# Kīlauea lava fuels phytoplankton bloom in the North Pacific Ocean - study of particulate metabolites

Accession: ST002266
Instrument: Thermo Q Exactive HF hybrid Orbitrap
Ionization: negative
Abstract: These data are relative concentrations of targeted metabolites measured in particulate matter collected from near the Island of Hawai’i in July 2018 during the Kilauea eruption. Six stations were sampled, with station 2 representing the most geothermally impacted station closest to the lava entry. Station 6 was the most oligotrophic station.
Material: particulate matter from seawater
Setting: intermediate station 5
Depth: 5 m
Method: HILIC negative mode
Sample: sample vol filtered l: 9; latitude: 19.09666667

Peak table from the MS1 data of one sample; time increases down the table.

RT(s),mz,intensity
435,256.0862,1.7e5
436,61.1145,3.6e5
436,174.9541,2.1e5
436,411.0903,1.5e5
436,102.9876,1.2e5
436,229.1443,9.6e4
436,338.9099,8.4e4
438,60.9667,1.5e5
438,161.0448,1.2e5
438,428.8372,6.6e4
439,119.0339,9.1e4
439,71.0126,7.7e4
439,87.0076,7.4e4
439,86.0236,5.3e4
440,115.0390,1.1e5
440,134.8937,7.7e4
440,212.8719,7.2e4
441,98.0236,7.5e4
441,96.9686,7.3e4
442,106.9798,2.4e5
442,227.7535,1.3e5
442,298.9569,1.1e5
442,84.0079,1.0e5
442,125.9898,7.3e4
443,95.9830,3.4e5
443,128.9929,1.8e5
443,129.0014,7.5e4
443,122.9748,6.7e4
444,131.0834,2.7e5
446,134.9596,2.9e5
447,60.9740,1.2e5
448,214.0802,2.8e5
448,103.0389,2.1e5
448,91.0210,2.0e5
448,133.9843,7.1e4
448,194.9396,5.6e4
448,61.0095,1.5e5
448,137.0263,9.4e4
449,178.0716,3.0e5
449,180.0522,1.0e5
450,151.0618,3.2e5
450,165.0187,9.5e4
453,102.0550,2.2e5
453,426.8390,8.9e4
454,227.7566,1.4e5
454,96.9687,9.7e4
454,117.0183,6.8e4
454,115.0391,6.7e4
455,61.0270,2.3e5
455,129.0911,7.0e4
455,127.8963,6.8e4
456,144.0294,2.3e5
456,61.0089,1.5e5
456,137.0267,9.1e4
458,126.0187,1.3e5
458,192.9109,7.9e4
458,132.8670,7.3e4
459,199.1699,1.1e5
460,272.8837,1.6e5
460,292.8919,1.3e5
460,60.9790,1.3e5
460,227.7529,1.3e5
460,116.9490,8.9e4
460,136.9570,8.4e4
460,109.0049,3.6e5
460,562.8750,1.8e5
460,266.0897,1.2e5
460,196.9031,5.6e4
461,96.9590,3.5e5
461,348.8699,1.9e5
461,137.9396,1.1e5
461,286.9124,8.5e4
462,208.9343,3.3e5
462,78.9657,2.0e5
463,235.9536,1.3e5
463,105.9349,1.3e5
463,99.9247,1.2e5
463,133.9841,1.1e5
463,152.9703,9.3e4
464,83.0239,3.4e5
464,107.0352,2.4e5
464,155.0012,2.3e5
464,95.9750,8.1e4
464,136.9359,5.8e4
465,61.0168,2.4e5
465,156.9433,1.6e5
465,98.0236,8.6e4
465,376.9344,6.8e4
466,310.9025,9.8e4
466,129.0912,7.8e4
466,214.8326,6.6e4
467,101.0597,1.5e5
467,473.2832,6.2e4
468,60.9793,1.3e5
468,108.9865,7.0e4
469,212.9375,1.1e5
469,227.2014,9.0e4
470,61.0045,1.0e5
471,298.9571,1.2e5
471,147.0290,6.8e4
473,227.7563,1.4e5
473,376.9351,8.2e4
473,212.1323,6.0e4
474,203.0824,2.5e5
474,268.0715,1.7e5
474,192.9109,1.0e5
475,134.9596,3.5e5
475,283.6296,1.0e5
475,127.8964,7.8e4
476,136.9571,6.4e4
477,214.0803,2.6e5
477,129.0912,6.3e4
477,135.0300,6.2e4
478,146.0450,1.2e5
479,61.0169,2.0e5
479,192.9507,8.6e4
479,171.1384,7.3e4
480,107.0352,2.6e5
480,77.9684,2.2e5
480,109.0397,1.8e5
480,136.0395,1.5e5
480,60.9667,1.5e5
480,139.0157,6.1e4
481,115.0754,2.2e5
481,60.9566,2.1e5
481,125.8990,1.7e5
481,148.9611,1.3e5
482,95.9750,9.7e4
482,152.0346,7.7e4
483,346.8723,2.0e5
483,210.9315,1.4e5
484,242.1036,7.9e4
485,140.0708,9.4e4
485,286.9124,8.1e4
485,60.9737,1.3e5
485,98.0237,7.5e4
486,96.9687,6.6e4
487,138.0188,1.2e5
487,180.0522,9.5e4
487,152.9704,9.0e4
487,115.0390,6.9e4
488,345.1310,1.7e5
488,60.9744,1.2e5
488,171.1384,7.6e4
489,134.9809,1.2e5
489,61.0102,1.1e5
489,199.1700,7.5e4
489,211.2822,6.3e4
490,190.9745,1.2e5
490,242.0785,1.2e5
491,133.9842,1.2e5
491,137.0263,5.9e4
496,201.9905,6.9e4
497,258.7826,1.1e5
497,227.7559,1.0e5
497,60.9571,1.3e5
497,61.0101,9.4e4
498,308.6765,7.5e4
499,199.9926,9.9e4
500,333.8598,6.5e4
502,101.0233,1.9e5
502,260.8112,6.9e4
503,133.0146,2.0e5
504,107.0352,3.4e5
504,109.0397,2.3e5
504,61.0168,1.8e5
504,307.6776,1.3e5
504,132.0558,1.2e5
504,519.6931,8.0e4
504,182.8399,7.8e4
504,268.7400,7.4e4
505,60.8698,3.6e5
505,60.9475,2.1e5
505,61.0359,1.8e5
505,231.9662,1.6e5
505,223.8938,1.5e5
505,540.7706,1.1e5
505,171.1384,7.3e4
506,160.0971,3.6e5
506,221.8956,3.0e5
506,229.9683,1.9e5
506,517.6946,1.4e5
506,556.7654,1.4e5
506,364.6475,9.4e4
507,214.0806,3.2e5
507,60.9791,1.2e5
507,366.6457,9.8e4
507,415.7867,8.9e4
508,330.8620,3.5e5
508,374.8689,1.6e5
508,358.8564,1.4e5
508,176.8490,1.4e5
508,218.8959,1.0e5
509,253.8839,2.1e5
509,283.1303,1.4e5
509,308.6764,7.4e4
510,179.8437,2.2e5
510,356.8586,1.2e5
510,138.0188,7.0e4
511,376.8670,1.7e5
511,256.8792,1.6e5
511,228.0700,8.3e4
514,306.6785,1.9e5
515,227.7514,1.8e5
515,60.9570,1.6e5
516,202.8205,1.5e5
516,116.0706,1.2e5
516,61.0037,1.1e5
516,283.6372,8.3e4
516,141.9219,8.2e4
517,214.0814,2.2e5
517,78.9046,1.8e5
517,60.9666,1.8e5
517,60.9740,1.2e5
518,81.1033,1.8e5
518,141.0005,1.8e5
518,80.7286,1.7e5
518,79.0985,1.5e5
518,78.7376,1.2e5
519,111.0190,9.5e4
520,292.0051,2.8e5
520,200.8226,2.5e5
520,179.8668,1.3e5
521,278.7165,2.5e5
521,78.9308,1.7e5
521,61.0363,1.2e5
521,475.8250,1.1e5
522,226.7608,3.6e5
522,80.9292,2.0e5
522,175.8710,1.2e5
522,308.6766,1.1e5
522,96.9837,7.0e4
523,181.8417,2.0e5
523,218.8961,9.8e4
523,138.0188,9.6e4
524,155.0012,2.9e5
524,138.9064,1.8e5
524,227.7552,1.7e5
524,124.1209,1.3e5
525,280.7145,2.1e5
525,198.8247,1.5e5
525,307.6778,1.4e5
525,276.7183,9.0e4
526,449.5579,1.1e5
526,366.6456,1.0e5
527,177.8689,2.3e5
527,136.9085,1.5e5
527,276.8207,1.5e5
528,214.0813,2.7e5
528,255.8817,2.3e5
528,444.5610,2.0e5
528,258.8137,1.9e5
528,102.0550,1.4e5
529,80.9023,2.2e5
529,447.5598,1.2e5
529,228.0701,8.2e4
530,61.1145,3.1e5
530,301.8890,2.7e5
530,290.0072,2.6e5
530,116.9275,1.8e5
530,111.0189,1.3e5
530,148.9610,1.1e5
531,227.7504,1.4e5
531,143.9198,6.3e4
532,157.0150,3.2e5
532,450.5548,2.8e5
532,452.5525,1.1e5
532,256.8158,1.0e5
533,322.7275,2.9e5
533,256.0863,1.6e5
533,324.7254,1.4e5
533,346.7088,1.1e5
533,156.9958,7.3e4
533,320.7296,2.1e5
533,382.6453,1.2e5
533,138.0188,8.2e4
534,384.6434,2.1e5
534,85.0283,1.7e5
534,318.7316,9.8e4
534,141.9217,6.9e4
535,169.0976,1.1e5
535,115.0390,8.3e4
536,386.6412,1.6e5
536,321.7301,7.9e4
537,171.8470,2.3e5
538,60.9567,1.8e5
538,96.9837,1.0e5
539,304.6806,2.5e5
539,260.8116,1.5e5
539,223.8936,1.1e5
540,219.8978,1.3e5
540,61.0093,1.0e5
540,258.7826,9.9e4
540,303.8870,9.7e4
540,101.0233,7.0e4
541,109.0049,2.5e5
541,109.0396,2.3e5
541,107.0352,1.4e5
541,308.6767,9.3e4
542,61.1145,3.6e5
542,60.8695,3.4e5
542,117.0397,1.5e5
542,72.9920,1.0e5
542,61.0101,1.0e5
542,218.8961,9.9e4
542,84.0079,9.4e4
543,171.1384,8.4e4
543,196.8976,7.2e4
543,260.7810,5.9e4
543,112.9982,5.6e4
545,61.0271,1.8e5
545,307.6778,1.5e5
545,268.0715,1.3e5
545,155.9996,1.1e5
546,148.9611,1.6e5
546,160.9786,8.3e4
546,560.8771,8.2e4
546,103.9884,8.1e4
546,268.7396,5.5e4
546,61.0360,1.7e5
546,60.9571,1.4e5
546,114.0551,1.1e5
546,130.9827,1.1e5
546,239.1403,9.1e4
546,283.6298,7.0e4
546,104.9852,6.8e4
546,140.9647,6.0e4
548,61.1145,3.2e5
549,133.9842,1.7e5
549,165.0187,1.6e5
549,61.0168,1.3e5
549,121.0990,9.8e4
549,206.9523,7.4e4
549,136.9571,5.9e4
549,239.1133,5.0e4
551,116.9275,2.3e5
551,260.7307,9.5e4
551,117.0910,5.6e4
552,257.7340,3.0e5
552,259.7318,2.9e5
552,190.9745,1.8e5
552,261.7299,1.3e5
553,134.9597,3.1e5
553,125.8993,2.9e5
553,180.8125,2.5e5
553,134.9810,2.0e5
553,215.7814,1.6e5
553,151.0254,1.5e5
553,211.7862,1.4e5
553,194.9055,1.3e5
553,350.8676,1.2e5
554,213.7836,2.7e5
554,282.0849,1.1e5
554,127.8964,9.1e4
554,293.1762,7.2e4
554,87.0076,6.1e4
555,176.8167,3.0e5
555,192.9719,7.1e4
555,182.8102,6.1e4
555,79.9562,4.9e4
556,107.0352,2.9e5
556,214.7830,9.1e4
556,216.7805,8.1e4
557,93.0334,1.6e5
557,222.9698,4.6e4
558,60.9667,1.3e5
558,103.9885,5.3e4
559,60.9740,7.4e4
559,201.1128,7.2e4
559,98.0236,6.4e4
559,199.1699,6.1e4
559,242.1037,4.9e4
559,136.8767,1.1e5
559,108.9363,1.0e5
559,180.0661,8.3e4
559,239.1130,6.0e4
560,61.1146,2.6e5
560,140.9184,2.3e5
560,98.9657,2.1e5
560,134.9597,2.1e5
560,195.8108,7.0e4
560,210.7855,4.4e4
561,109.0397,8.1e4
562,60.8711,1.5e5
562,152.9259,8.2e4
562,208.7891,7.4e4
562,210.9376,5.8e4
564,138.8744,1.4e5
564,137.0347,6.6e4
564,129.0912,5.2e4
565,135.8939,2.1e5
565,173.8282,1.0e5
565,168.8356,9.6e4
565,88.0029,4.8e4
566,159.9047,3.3e5
566,152.9470,9.6e4
566,197.8076,9.1e4
566,301.1411,6.7e4
566,151.9505,4.6e4
567,61.1145,2.2e5
